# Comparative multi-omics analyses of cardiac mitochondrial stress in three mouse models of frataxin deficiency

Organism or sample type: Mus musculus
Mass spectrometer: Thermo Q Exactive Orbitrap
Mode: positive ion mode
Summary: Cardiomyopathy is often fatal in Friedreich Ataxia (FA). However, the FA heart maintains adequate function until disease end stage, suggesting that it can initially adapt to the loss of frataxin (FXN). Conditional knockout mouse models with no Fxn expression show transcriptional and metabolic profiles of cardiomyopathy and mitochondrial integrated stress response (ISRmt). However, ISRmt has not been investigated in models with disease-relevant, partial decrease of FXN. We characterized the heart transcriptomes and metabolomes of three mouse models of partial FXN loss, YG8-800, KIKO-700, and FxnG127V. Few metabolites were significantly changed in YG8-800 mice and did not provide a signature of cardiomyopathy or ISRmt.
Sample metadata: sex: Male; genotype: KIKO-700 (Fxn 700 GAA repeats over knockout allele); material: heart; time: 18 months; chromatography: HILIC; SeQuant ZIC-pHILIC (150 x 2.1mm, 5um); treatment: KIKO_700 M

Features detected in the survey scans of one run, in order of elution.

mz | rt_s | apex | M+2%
426.068 | 511 | 3.5e4 | -
178.050 | 511 | 2.8e4 | -
203.126 | 511 | 2.7e4 | -
239.107 | 512 | 1.1e5 | -
241.228 | 512 | 5.5e4 | -
280.139 | 512 | 5.1e4 | -
317.085 | 512 | 3.4e4 | -
244.024 | 512 | 3.1e4 | -
104.135 | 512 | 2.6e4 | -
353.958 | 512 | 2.4e4 | -
229.170 | 513 | 2.7e5 | -
147.048 | 513 | 7.8e4 | -
295.045 | 513 | 5.1e4 | -
89.071 | 513 | 5.0e4 | -
115.050 | 513 | 3.5e4 | -
125.083 | 513 | 3.1e4 | -
208.025 | 513 | 3.0e4 | -
243.184 | 513 | 3.0e4 | -
180.066 | 513 | 2.4e4 | -
124.024 | 514 | 1.4e5 | -
124.076 | 514 | 1.3e5 | -
164.074 | 514 | 1.2e5 | -
72.081 | 514 | 1.2e5 | -
270.202 | 514 | 9.8e4 | -
148.114 | 514 | 7.2e4 | -
191.103 | 514 | 5.1e4 | -
267.111 | 514 | 4.5e4 | -
175.023 | 514 | 4.3e4 | -
245.043 | 514 | 3.6e4 | -
223.042 | 514 | 3.4e4 | -
333.062 | 514 | 3.4e4 | -
368.150 | 514 | 3.0e4 | -
258.992 | 514 | 3.0e4 | -
249.109 | 514 | 2.7e4 | -
332.255 | 516 | 2.2e5 | -
183.062 | 516 | 2.0e5 | -
185.022 | 516 | 1.6e5 | -
184.046 | 516 | 1.3e5 | -
143.082 | 516 | 1.0e5 | -
226.048 | 516 | 9.2e4 | -
199.002 | 516 | 7.4e4 | -
313.046 | 516 | 4.6e4 | -
196.035 | 516 | 3.9e4 | -
292.035 | 516 | 3.4e4 | -
378.979 | 516 | 3.1e4 | -
193.002 | 516 | 3.0e4 | -
186.043 | 516 | 3.0e4 | -
123.040 | 516 | 2.7e4 | -
202.108 | 516 | 2.4e4 | -
199.039 | 517 | 2.2e5 | -
323.040 | 517 | 1.5e5 | -
142.086 | 517 | 1.3e5 | -
239.019 | 517 | 1.1e5 | -
180.160 | 517 | 7.9e4 | -
168.025 | 517 | 7.4e4 | -
294.001 | 517 | 6.4e4 | -
269.045 | 517 | 6.3e4 | -
341.992 | 517 | 5.8e4 | -
253.067 | 517 | 5.3e4 | -
294.094 | 517 | 4.6e4 | -
218.034 | 517 | 3.9e4 | -
164.136 | 517 | 3.7e4 | -
312.932 | 517 | 3.6e4 | -
140.071 | 517 | 3.4e4 | -
202.056 | 517 | 2.8e4 | -
297.069 | 517 | 2.7e4 | -
266.006 | 518 | 1.1e5 | -
297.007 | 518 | 8.5e4 | -
265.053 | 518 | 4.7e4 | -
282.014 | 518 | 4.1e4 | -
241.962 | 518 | 3.4e4 | -
340.997 | 518 | 3.4e4 | -
206.993 | 518 | 3.1e4 | -
184.003 | 519 | 3.2e5 | -
209.052 | 519 | 2.7e5 | -
208.075 | 519 | 2.6e5 | -
107.967 | 519 | 2.3e5 | -
339.018 | 519 | 1.6e5 | -
224.088 | 519 | 9.1e4 | -
190.144 | 519 | 9.0e4 | -
100.112 | 519 | 8.9e4 | -
182.026 | 519 | 6.4e4 | -
242.115 | 519 | 4.6e4 | -
307.063 | 519 | 4.6e4 | -
263.031 | 519 | 4.3e4 | -
211.050 | 519 | 4.2e4 | -
204.995 | 519 | 3.8e4 | -
397.910 | 519 | 2.6e4 | -
207.078 | 521 | 1.7e5 | -
281.030 | 521 | 1.4e5 | -
229.177 | 521 | 9.7e4 | -
379.994 | 521 | 7.1e4 | -
369.213 | 521 | 5.9e4 | -
309.957 | 521 | 4.7e4 | -
181.037 | 521 | 4.5e4 | -
338.968 | 521 | 3.8e4 | -
197.059 | 522 | 1.3e5 | -
98.975 | 522 | 7.7e4 | -
297.992 | 522 | 7.1e4 | -
136.022 | 522 | 6.2e4 | -
